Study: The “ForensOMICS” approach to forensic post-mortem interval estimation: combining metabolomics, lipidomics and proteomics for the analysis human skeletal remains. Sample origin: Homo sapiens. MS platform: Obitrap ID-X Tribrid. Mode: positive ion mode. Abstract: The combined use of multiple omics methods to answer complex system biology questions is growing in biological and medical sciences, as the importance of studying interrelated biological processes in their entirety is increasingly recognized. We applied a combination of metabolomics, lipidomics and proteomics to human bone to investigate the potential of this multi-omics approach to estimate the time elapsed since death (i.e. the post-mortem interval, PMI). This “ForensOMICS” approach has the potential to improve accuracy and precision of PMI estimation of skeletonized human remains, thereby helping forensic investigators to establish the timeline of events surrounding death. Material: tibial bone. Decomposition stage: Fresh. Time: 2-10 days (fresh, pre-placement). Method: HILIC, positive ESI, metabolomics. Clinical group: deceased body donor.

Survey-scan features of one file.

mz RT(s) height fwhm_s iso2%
279.1006 3 3.4e4 3 -
173.4586 4 1.7e5 3 -
597.7498 5 6.6e4 14 -
479.6430 5 4.2e4 14 -
641.7758 5 3.3e4 5 -
173.4600 8 2.0e5 2 -
642.1106 8 3.8e4 8 -
509.3277 8 3.7e4 8 -
484.3796 8 3.5e4 13 -
683.4988 10 3.2e4 4 -
173.0779 10 3.1e4 13 -
680.8049 11 3.9e4 6 -
293.1949 11 3.8e4 6 -
126.0582 11 3.6e4 10 -
130.1625 11 3.3e4 7 -
627.1004 12 3.5e4 19 -
173.4582 17 1.8e5 2 -
640.4027 17 3.8e4 9 -
705.5129 17 3.5e4 5 -
655.0783 17 3.1e4 17 -
130.1627 17 3.1e4 4 -
558.9168 18 3.7e4 5 -
697.4390 18 3.6e4 10 -
347.2795 18 3.2e4 17 -
626.0617 18 4.0e4 7 -
512.8213 20 7.9e4 21 -
492.3764 20 3.9e4 2 -
279.1007 20 3.4e4 14 -
226.1795 20 3.3e4 7 -
173.4591 22 1.6e5 2 -
543.3391 22 4.4e4 10 -
303.8829 22 4.0e4 10 -
710.4472 24 4.5e4 4 -
708.5102 25 1.1e5 14 -
453.7845 25 5.3e4 26 -
583.7431 25 4.7e4 6 -
528.9062 25 3.5e4 25 -
600.4668 25 3.4e4 11 -
924.6399 25 3.3e4 8 -
173.4598 25 8.7e4 4 -
519.0412 26 4.7e4 6 -
640.4024 27 3.7e4 6 -
284.2061 29 6.1e4 20 -
328.2323 29 5.8e4 15 -
578.7459 29 3.7e4 30 -
261.1302 29 3.6e4 7 -
372.2590 30 3.6e4 20 -
240.1799 30 5.3e4 17 -
464.3726 30 4.7e4 4 -
936.5648 30 4.5e4 3 -
364.3418 30 4.2e4 20 -
430.2642 30 4.0e4 10 -
887.6076 30 3.5e4 12 -
378.3578 30 3.4e4 22 -
401.7633 30 3.3e4 7 -
864.0365 33 4.0e4 9 -
580.9299 33 4.0e4 8 -
173.4608 34 1.1e5 4 -
121.9658 34 7.9e4 41 -
519.3758 34 3.6e4 5 -
598.4186 34 3.1e4 10 -
607.4285 38 1.4e5 2 -
464.6332 38 5.1e4 23 -
754.4731 38 5.0e4 15 -
863.5351 38 4.0e4 25 -
837.0888 38 3.5e4 25 -
798.4992 38 3.5e4 19 -
924.6402 38 3.3e4 8 -
597.5119 38 3.2e4 23 -
866.5974 38 3.2e4 6 -
887.6077 40 3.4e4 16 -
173.4600 42 1.5e5 2 -
596.3766 42 1.2e5 3 -
508.9931 42 7.9e4 2 -
597.7500 42 6.5e4 19 -
521.7715 42 5.2e4 32 -
923.6366 42 4.9e4 17 -
534.7197 42 4.4e4 4 -
844.5844 42 4.2e4 7 -
945.6494 42 3.3e4 18 -
509.4594 42 3.1e4 3 -
600.4309 46 3.3e4 20 -
627.1006 46 3.3e4 21 -
640.4025 47 4.6e4 6 -
537.6751 48 2.1e5 5 -
478.9740 48 1.3e5 6 -
731.9582 48 1.3e5 3 -
533.3394 48 1.1e5 6 32
489.3135 48 9.2e4 7 -
577.8665 48 8.7e4 3 -
549.0610 48 8.3e4 20 -
512.4144 48 7.5e4 4 -
524.7072 48 7.3e4 5 -
514.3890 48 6.8e4 12 -
665.7955 48 6.5e4 5 -
690.9951 48 6.3e4 4 -
553.0190 48 6.1e4 3 -
479.6426 48 6.1e4 2 -
924.1384 48 5.8e4 5 -
567.6944 48 5.7e4 6 -
430.2638 48 5.2e4 4 -
655.4128 48 4.9e4 13 -
423.7761 48 4.9e4 4 -
519.0414 48 4.8e4 8 -
584.4717 48 4.4e4 6 -
776.4845 48 4.0e4 8 -
885.5482 48 3.7e4 13 -
483.4076 48 3.3e4 20 -
228.2680 48 3.1e4 32 -
173.4586 49 2.5e5 2 -
836.0852 49 2.0e5 4 -
668.4804 49 1.9e5 3 -
624.4542 49 1.8e5 5 -
534.0510 49 1.6e5 7 -
539.0482 49 1.5e5 2 -
508.3245 49 1.5e5 10 -
567.0257 49 1.5e5 7 -
857.5966 49 1.4e5 6 -
799.5551 49 1.4e5 5 -
756.5324 49 1.4e5 4 -
687.9322 49 1.3e5 10 -
578.4123 49 1.2e5 2 -
555.3521 49 1.1e5 5 -
721.5053 49 1.1e5 10 -
797.4955 49 1.1e5 3 -
536.4021 49 1.0e5 3 -
173.4622 49 1.0e5 4 -
660.9844 49 1.0e5 5 -
819.5085 49 9.6e4 3 -
775.9845 49 9.1e4 5 -
523.6682 49 8.8e4 2 -
778.5457 49 8.8e4 8 -
464.2986 49 8.6e4 4 -
445.2874 49 8.5e4 3 -
568.7333 49 8.3e4 7 -
841.5216 49 8.2e4 3 -
880.6124 49 7.6e4 5 -
572.9320 49 7.2e4 3 -
877.6628 49 7.2e4 3 -
484.3795 49 6.7e4 4 -
902.1242 49 6.7e4 6 -
554.3923 49 6.6e4 5 -
612.4249 49 6.3e4 6 -
637.1126 49 6.3e4 5 -
666.4204 49 6.0e4 3 -
646.9688 49 5.7e4 5 -
401.7630 49 5.1e4 5 -
668.9818 49 4.9e4 8 -
600.3814 49 4.8e4 13 -
688.4827 49 4.5e4 3 -
936.5652 49 4.5e4 8 -
710.4473 49 4.4e4 14 -
543.3390 49 4.3e4 9 -
622.3942 49 4.2e4 5 -
578.7456 49 4.1e4 4 -
732.4592 49 3.8e4 7 -
556.4038 49 3.7e4 5 -
256.2628 49 3.7e4 10 -
628.3830 49 3.5e4 6 -
527.4336 49 3.5e4 6 -
385.3789 49 3.4e4 53 -
453.4153 49 3.4e4 3 -
347.2795 49 3.4e4 5 -
198.1272 49 3.3e4 17 -
628.1931 49 3.3e4 10 -
701.5577 49 3.1e4 7 -
564.0706 50 4.9e4 10 -
753.9711 55 1.1e5 3 -
666.4667 55 4.9e4 4 -
611.7203 55 4.8e4 14 -
641.5379 55 3.5e4 81 -
513.3205 55 3.2e4 5 -
146.9799 55 2.1e5 62 -
581.7013 55 1.3e5 3 -
625.7267 55 8.7e4 3 -
565.3592 55 6.4e4 13 -
598.0843 55 6.2e4 3 -
555.8539 55 5.5e4 3 -
467.8021 55 4.7e4 5 -
902.6270 55 4.7e4 4 -
558.9167 55 4.1e4 5 -
299.2572 55 3.6e4 10 -
705.5116 55 3.4e4 10 -
440.3209 55 3.3e4 9 -
665.7946 56 3.7e4 7 -
864.5312 61 3.2e4 8 -
680.8051 62 4.9e4 4 -
688.4827 62 3.2e4 4 -
657.5332 62 3.1e4 9 -
489.8059 67 3.7e4 5 -
534.3868 69 7.5e4 20 -
864.0364 69 3.9e4 20 -
608.0967 69 3.6e4 10 -
171.1375 69 3.4e4 31 -
200.1834 69 3.3e4 16 -
126.0585 69 3.2e4 6 -
440.3214 69 3.1e4 17 -
622.3946 69 3.7e4 17 -
483.4076 69 3.2e4 11 -
173.4583 70 1.2e5 5 -
661.4864 71 3.3e4 12 -
305.1563 73 4.9e4 10 -
627.1007 73 4.0e4 7 -
640.7374 73 3.7e4 9 -
666.1296 76 3.3e4 18 -
592.7529 77 1.8e5 2 -
665.7952 77 5.7e4 2 -
464.6332 77 3.8e4 7 -
474.2902 77 3.2e4 31 -
936.5675 77 3.1e4 8 -
506.8928 77 3.1e4 3 -
173.4607 77 8.6e4 2 -
621.7689 81 8.5e4 6 -
697.4390 81 4.1e4 34 -
687.9328 81 1.4e5 6 -
832.6341 81 1.3e5 3 -
753.4698 81 1.3e5 6 -
682.9976 81 1.2e5 3 -
822.0708 81 1.1e5 2 -
524.3732 81 1.1e5 3 -
483.8777 81 1.0e5 6 -
858.6005 81 8.6e4 3 -
646.9692 81 7.9e4 3 -
519.0420 81 7.8e4 4 -
217.1047 81 7.7e4 6 -
626.0620 81 5.9e4 14 -
328.2323 81 5.9e4 4 -
261.1302 81 5.9e4 6 -
887.6081 81 5.6e4 7 -
909.6221 81 5.6e4 3 -
422.3835 81 5.6e4 3 -
848.5140 81 5.6e4 6 -
492.3765 81 4.8e4 14 -
710.4933 81 4.7e4 2 -
745.5855 81 4.7e4 7 -
305.3026 81 4.6e4 19 -
798.5002 81 4.4e4 3 -
198.1272 81 4.0e4 6 -
820.5095 81 3.9e4 6 -
600.4315 81 3.9e4 4 -
379.2488 81 3.8e4 18 -
430.2640 81 3.8e4 10 -
627.4346 81 3.7e4 9 -
580.9295 81 3.6e4 17 -
844.5846 81 3.6e4 10 -
657.5331 81 3.5e4 6 -
837.0891 81 3.5e4 7 -
370.7353 81 3.3e4 5 -
656.3996 81 3.3e4 13 -
525.0423 81 3.1e4 10 -
886.0499 81 3.1e4 13 -
945.6496 82 3.2e4 25 -
644.4574 82 4.0e4 6 -
392.7484 82 3.2e4 3 -
600.4670 82 3.1e4 26 -
173.4604 84 1.2e5 3 -
553.4856 84 3.7e4 10 -
820.0109 85 6.5e4 6 -
553.0196 85 6.3e4 6 -
511.8281 85 6.2e4 2 -
533.8412 85 5.9e4 6 -
793.0624 85 5.8e4 2 -
626.3961 85 4.6e4 7 -
906.6977 85 3.8e4 9 -
832.5024 85 3.3e4 6 -
179.0633 88 3.3e4 22 -
349.1828 89 3.1e4 26 -
901.6233 90 6.3e4 5 -
554.3922 90 6.1e4 2 -
494.3183 90 5.4e4 3 -
892.5397 90 4.3e4 5 -
519.3757 90 3.7e4 6 -
655.4124 90 3.5e4 4 -
924.6394 90 3.2e4 5 -
392.3733 90 3.1e4 14 -
668.0729 90 7.6e4 3 -
666.1295 90 3.3e4 5 -
821.7032 94 1.4e5 4 -
831.6832 94 1.2e5 3 -
637.1131 94 5.3e4 4 -
833.6988 95 2.1e5 5 -
919.7354 95 1.9e5 5 -
807.6838 95 1.8e5 6 -
797.6259 95 1.3e5 6 -
990.7971 95 3.9e4 3 -
937.7478 95 1.8e5 4 -
818.6838 95 1.7e5 4 -
910.7457 95 1.5e5 6 -
983.8081 95 1.3e5 5 -
935.7300 95 1.1e5 3 -
752.6374 96 2.1e5 5 -
952.7560 96 1.8e5 5 -
712.6061 96 1.3e5 4 -
936.7550 97 3.0e5 5 -
778.6534 97 2.9e5 6 -
877.7277 97 2.9e5 5 -
820.6990 97 2.8e5 5 -
836.7306 97 2.8e5 7 -
835.5852 97 2.7e5 6 -
750.4058 97 2.7e5 2 -
788.6382 97 2.6e5 5 -
664.5737 97 2.6e5 6 -
709.4441 97 2.5e5 4 -
816.7061 97 2.5e5 7 -
968.8219 97 2.5e5 8 -
980.7856 97 2.4e5 5 -
895.7423 97 2.4e5 8 -
868.7372 97 2.4e5 6 -
842.7212 97 2.4e5 7 -
832.2393 97 2.4e5 5 -
780.6685 97 2.2e5 5 -
777.5434 97 2.2e5 4 -
850.7100 97 2.1e5 4 -
840.6917 97 2.1e5 4 -
972.7828 97 2.1e5 7 -
710.5916 97 2.1e5 4 -
731.4575 97 2.1e5 4 -
800.0570 97 2.1e5 4 -
780.6326 97 2.0e5 4 -
753.4701 97 2.0e5 4 -
970.7671 97 2.0e5 4 -
974.8009 97 2.0e5 5 -
775.4833 97 2.0e5 4 -
644.4910 97 1.9e5 3 -
884.7319 97 1.9e5 5 -
736.5420 97 1.9e5 3 -
327.2009 97 1.9e5 3 -
782.6487 97 1.9e5 4 -
960.7489 97 1.8e5 5 -
984.8179 97 1.8e5 5 -
706.4942 97 1.8e5 3 -
806.6839 97 1.8e5 5 -
838.7460 97 1.7e5 6 -
599.3789 97 1.6e5 4 -
756.5332 97 1.6e5 3 -
992.7443 97 1.5e5 8 -
750.6228 97 1.5e5 4 -
869.7265 97 1.5e5 5 -
665.9203 97 1.5e5 5 -
776.6391 97 1.5e5 3 -
580.4289 97 1.4e5 5 -
911.7460 97 1.4e5 3 -
814.6769 97 1.4e5 3 -
796.6262 97 1.3e5 5 -
879.6115 97 1.2e5 5 -
389.2572 97 1.2e5 3 -
804.6690 97 1.1e5 5 -
813.6620 97 1.0e5 3 -
909.7144 97 9.6e4 4 -
797.4967 97 9.5e4 5 -
101.8669 97 8.0e4 6 -
996.7777 97 7.6e4 3 -
823.6834 97 7.6e4 3 -
852.7244 97 2.7e5 4 -
894.7495 97 2.5e5 8 -
698.6069 97 2.2e5 8 -
170.1226 97 1.2e5 3 -
705.0120 97 1.2e5 3 -
834.7141 98 2.7e5 7 -
851.7115 98 1.9e5 6 -
634.6483 98 1.6e5 3 -
832.6997 98 1.6e5 5 -
945.8287 98 1.6e5 5 -
857.5971 98 1.5e5 4 -
149.2132 98 1.4e5 3 -
149.3246 98 1.3e5 3 -
821.5689 98 1.2e5 5 -
652.5504 98 1.1e5 6 -
170.1182 98 8.4e4 4 -
982.8023 98 2.3e5 8 -
764.6739 98 2.0e5 4 -
854.7294 98 2.0e5 8 -
978.7642 98 1.7e5 5 -
686.4374 98 1.7e5 4 -
825.6960 98 1.5e5 4 -
808.6996 98 1.5e5 4 -
149.3284 98 1.4e5 3 -
638.5196 99 1.9e5 3 -
961.8234 99 1.2e5 8 -
575.5021 100 1.8e5 8 -
518.3678 100 1.5e5 4 -
766.6901 100 2.1e5 4 -
617.5127 100 1.8e5 6 -
632.6328 100 1.3e5 8 -
866.7746 101 2.9e5 9 -
944.8240 101 2.8e5 9 -
832.7370 101 2.7e5 8 -
857.7541 101 2.6e5 12 -
867.7796 101 2.6e5 4 -
814.6610 101 2.6e5 4 -
770.6345 101 2.3e5 5 -
620.5961 101 2.3e5 4 -
431.3515 101 2.0e5 6 -
489.3127 101 2.0e5 4 -
522.4354 101 1.7e5 4 -
967.8081 101 1.6e5 9 -
475.2960 101 9.1e4 4 -
726.5713 101 2.6e5 6 -
403.2324 101 2.3e5 4 -
726.6077 101 1.7e5 4 -
